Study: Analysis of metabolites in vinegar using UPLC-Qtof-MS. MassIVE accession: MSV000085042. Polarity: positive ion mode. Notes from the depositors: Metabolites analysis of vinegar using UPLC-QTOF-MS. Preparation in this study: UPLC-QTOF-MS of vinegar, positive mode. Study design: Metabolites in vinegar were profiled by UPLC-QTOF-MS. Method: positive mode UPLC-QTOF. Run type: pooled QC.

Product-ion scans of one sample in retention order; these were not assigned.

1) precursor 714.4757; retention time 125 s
<peaks>
125.000 = 16
184.076 = 251
573.480 = 21
573.503 = 38
655.385 = 63
702.413 = 38
702.446 = 19
702.485 = 225
702.528 = 19
714.483 = 999
</peaks>

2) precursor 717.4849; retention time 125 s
<peaks>
184.073 = 474
185.072 = 47
263.235 = 28
573.483 = 42
576.513 = 354
714.441 = 31
714.458 = 162
714.488 = 286
717.489 = 999
</peaks>

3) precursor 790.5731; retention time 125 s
<peaks>
184.075 = 211
690.464 = 6
731.501 = 12
772.561 = 129
790.584 = 999
</peaks>

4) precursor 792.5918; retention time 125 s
<peaks>
184.075 = 238
651.547 = 6
772.560 = 14
774.558 = 6
774.581 = 7
790.121 = 6
790.579 = 137
792.601 = 999
</peaks>

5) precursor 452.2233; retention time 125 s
<peaks>
89.059 = 83
105.070 = 30
120.083 = 999
146.059 = 107
233.163 = 90
279.175 = 172
356.263 = 222
411.263 = 239
</peaks>

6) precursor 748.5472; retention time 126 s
<peaks>
86.095 = 40
184.073 = 999
185.079 = 112
186.076 = 95
269.226 = 57
361.274 = 388
364.267 = 66
385.271 = 77
385.285 = 77
388.263 = 291
603.347 = 21
607.513 = 107
607.542 = 43
704.485 = 884
704.513 = 253
704.550 = 69
730.520 = 164
730.555 = 223
</peaks>

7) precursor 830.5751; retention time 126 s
<peaks>
184.074 = 141
647.503 = 6
771.506 = 23
807.584 = 6
808.593 = 248
830.580 = 999
</peaks>

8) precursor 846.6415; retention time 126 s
<peaks>
184.073 = 77
771.496 = 30
787.495 = 52
830.576 = 999
846.630 = 185
</peaks>

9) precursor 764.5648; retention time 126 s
<peaks>
184.073 = 391
185.079 = 17
186.077 = 16
361.264 = 10
387.294 = 56
623.503 = 149
674.444 = 174
705.512 = 14
730.504 = 14
764.564 = 999
</peaks>

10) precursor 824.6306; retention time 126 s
<peaks>
184.074 = 184
185.077 = 12
757.490 = 5
757.522 = 21
765.485 = 9
765.528 = 5
798.541 = 9
798.574 = 8
806.573 = 14
816.595 = 156
816.634 = 22
816.671 = 15
822.000 = 5
822.062 = 7
824.632 = 999
</peaks>

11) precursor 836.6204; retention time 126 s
<peaks>
184.074 = 155
834.020 = 6
834.608 = 221
836.625 = 999
</peaks>

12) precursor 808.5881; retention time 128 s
<peaks>
184.074 = 190
185.077 = 6
806.575 = 172
808.592 = 999
</peaks>

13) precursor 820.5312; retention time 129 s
<peaks>
184.072 = 41
621.490 = 40
745.481 = 117
761.449 = 68
804.556 = 999
820.540 = 336
</peaks>

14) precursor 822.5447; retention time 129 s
<peaks>
162.954 = 71
184.071 = 713
549.489 = 75
639.476 = 302
667.434 = 82
761.461 = 66
761.521 = 198
763.408 = 66
763.473 = 888
763.518 = 297
804.550 = 113
808.581 = 113
820.480 = 79
820.520 = 999
820.553 = 943
820.603 = 283
820.641 = 240
820.685 = 46
</peaks>

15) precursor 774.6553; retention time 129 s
<peaks>
184.073 = 686
185.075 = 44
756.551 = 32
770.597 = 999
</peaks>

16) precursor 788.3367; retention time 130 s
<peaks>
184.073 = 985
185.076 = 139
186.077 = 50
783.573 = 26
784.585 = 999
</peaks>

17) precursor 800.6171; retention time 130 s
<peaks>
184.073 = 216
787.601 = 34
788.613 = 999
800.620 = 707
</peaks>

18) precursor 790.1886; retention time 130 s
<peaks>
184.073 = 106
786.604 = 999
</peaks>

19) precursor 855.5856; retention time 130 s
<peaks>
184.073 = 258
185.077 = 34
649.521 = 40
650.454 = 35
688.455 = 19
731.506 = 39
772.560 = 34
782.551 = 28
789.613 = 161
789.636 = 70
790.049 = 48
790.613 = 931
819.554 = 21
825.604 = 33
837.552 = 33
837.573 = 56
837.609 = 27
855.585 = 999
</peaks>

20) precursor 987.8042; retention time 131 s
<peaks>
184.073 = 28
597.489 = 31
721.480 = 122
758.572 = 127
780.557 = 999
</peaks>

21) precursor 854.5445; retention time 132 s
<peaks>
184.074 = 148
537.350 = 33
650.441 = 26
655.571 = 34
737.460 = 319
756.575 = 28
796.537 = 999
796.606 = 170
796.653 = 54
822.496 = 23
836.610 = 65
836.644 = 76
854.555 = 671
</peaks>

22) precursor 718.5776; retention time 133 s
<peaks>
184.073 = 999
577.521 = 171
703.458 = 64
</peaks>

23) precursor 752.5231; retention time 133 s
<peaks>
184.073 = 156
569.456 = 31
611.548 = 29
693.448 = 78
693.474 = 40
732.557 = 999
752.526 = 752
</peaks>

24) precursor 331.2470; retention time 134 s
<peaks>
69.070 = 23
71.084 = 32
79.055 = 36
81.069 = 65
83.086 = 31
85.100 = 67
93.069 = 57
95.049 = 42
95.085 = 46
97.101 = 27
98.982 = 94
105.069 = 32
107.085 = 33
109.103 = 43
111.120 = 38
113.097 = 75
121.103 = 67
125.095 = 25
135.116 = 89
139.111 = 128
141.127 = 35
145.100 = 46
147.114 = 41
149.127 = 22
151.112 = 36
165.131 = 49
167.105 = 29
173.135 = 36
193.124 = 72
241.191 = 28
277.211 = 30
277.221 = 90
281.053 = 142
295.224 = 54
299.062 = 39
314.343 = 999
</peaks>

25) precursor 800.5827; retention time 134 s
<peaks>
184.072 = 148
739.442 = 6
739.495 = 12
741.473 = 12
780.567 = 57
782.573 = 78
796.128 = 6
798.109 = 7
798.564 = 201
798.625 = 13
800.593 = 999
</peaks>

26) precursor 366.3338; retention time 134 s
<peaks>
57.069 = 27
67.053 = 41
79.055 = 21
81.068 = 79
83.083 = 21
91.054 = 28
95.085 = 97
97.098 = 23
109.100 = 61
121.100 = 42
137.131 = 21
160.081 = 67
265.014 = 38
281.051 = 177
299.064 = 137
307.266 = 999
314.343 = 825
366.339 = 180
</peaks>

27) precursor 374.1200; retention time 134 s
<peaks>
87.056 = 38
105.069 = 35
121.101 = 49
123.054 = 22
140.028 = 98
141.061 = 37
147.110 = 33
155.041 = 25
177.090 = 48
180.030 = 24
212.069 = 999
212.239 = 52
228.149 = 20
255.252 = 29
307.260 = 79
307.281 = 32
338.256 = 50
356.268 = 229
356.283 = 85
357.288 = 34
374.124 = 156
</peaks>

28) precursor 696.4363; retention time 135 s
<peaks>
89.059 = 147
133.085 = 231
175.098 = 45
177.112 = 145
184.072 = 61
221.141 = 75
230.250 = 26
265.166 = 70
353.225 = 34
397.251 = 50
415.265 = 21
441.277 = 42
485.303 = 26
513.359 = 24
547.343 = 20
591.336 = 20
635.369 = 40
635.404 = 27
637.358 = 56
648.436 = 75
679.364 = 24
679.418 = 971
696.441 = 999
</peaks>

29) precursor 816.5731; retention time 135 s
<peaks>
184.073 = 196
563.530 = 20
704.419 = 10
704.463 = 28
704.524 = 71
758.562 = 23
758.602 = 11
780.570 = 6
782.551 = 10
782.575 = 30
782.598 = 20
798.564 = 108
814.049 = 6
816.583 = 999
</peaks>

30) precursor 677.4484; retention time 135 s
<peaks>
184.074 = 432
650.443 = 180
677.455 = 999
</peaks>

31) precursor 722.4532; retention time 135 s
<peaks>
86.096 = 23
184.073 = 999
185.079 = 75
186.089 = 50
337.275 = 22
341.124 = 45
354.126 = 35
425.215 = 38
477.333 = 67
494.252 = 41
494.283 = 150
561.335 = 58
566.307 = 80
573.492 = 768
577.346 = 301
598.507 = 45
606.331 = 45
609.326 = 76
645.430 = 62
673.422 = 32
673.443 = 286
688.447 = 161
688.472 = 329
714.457 = 33
714.485 = 172
714.506 = 65
714.562 = 65
</peaks>

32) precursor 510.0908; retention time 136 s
<peaks>
155.033 = 35
180.034 = 21
230.249 = 23
313.059 = 44
334.064 = 999
341.306 = 74
358.283 = 79
358.369 = 569
</peaks>

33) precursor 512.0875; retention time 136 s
<peaks>
113.024 = 28
313.063 = 28
315.050 = 56
334.061 = 181
336.061 = 999
340.281 = 29
510.087 = 35
510.466 = 24
512.090 = 165
</peaks>

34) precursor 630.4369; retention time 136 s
<peaks>
89.057 = 155
103.040 = 333
133.083 = 135
141.165 = 83
147.065 = 199
177.109 = 187
191.096 = 97
207.120 = 34
235.115 = 251
273.246 = 58
279.146 = 156
323.166 = 252
473.260 = 484
473.274 = 102
571.328 = 224
575.488 = 281
575.514 = 449
575.539 = 225
613.426 = 58
613.440 = 174
630.432 = 999
</peaks>

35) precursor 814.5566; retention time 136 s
<peaks>
184.073 = 255
575.507 = 999
716.523 = 80
716.579 = 42
726.453 = 30
778.540 = 76
780.516 = 22
780.556 = 114
796.551 = 78
796.577 = 122
814.565 = 755
</peaks>

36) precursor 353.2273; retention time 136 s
<peaks>
57.072 = 234
88.021 = 97
96.046 = 101
120.044 = 254
130.067 = 59
146.052 = 125
146.062 = 374
172.117 = 271
174.081 = 204
191.091 = 285
204.085 = 221
283.268 = 999
335.251 = 283
</peaks>

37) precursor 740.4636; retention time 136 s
<peaks>
89.059 = 25
133.086 = 32
184.071 = 40
599.507 = 999
723.438 = 193
</peaks>

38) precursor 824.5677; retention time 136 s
<peaks>
184.074 = 91
765.501 = 113
806.572 = 209
807.457 = 28
810.524 = 23
810.602 = 999
824.574 = 746
</peaks>

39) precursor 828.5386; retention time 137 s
<peaks>
184.074 = 123
751.447 = 24
765.521 = 49
769.482 = 56
769.505 = 43
806.568 = 225
810.527 = 76
810.564 = 85
810.593 = 252
810.648 = 29
824.482 = 19
824.561 = 396
824.594 = 326
824.637 = 70
824.703 = 26
825.986 = 13
828.540 = 999
</peaks>

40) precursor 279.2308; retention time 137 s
<peaks>
57.069 = 76
121.027 = 28
149.023 = 999
201.047 = 149
</peaks>
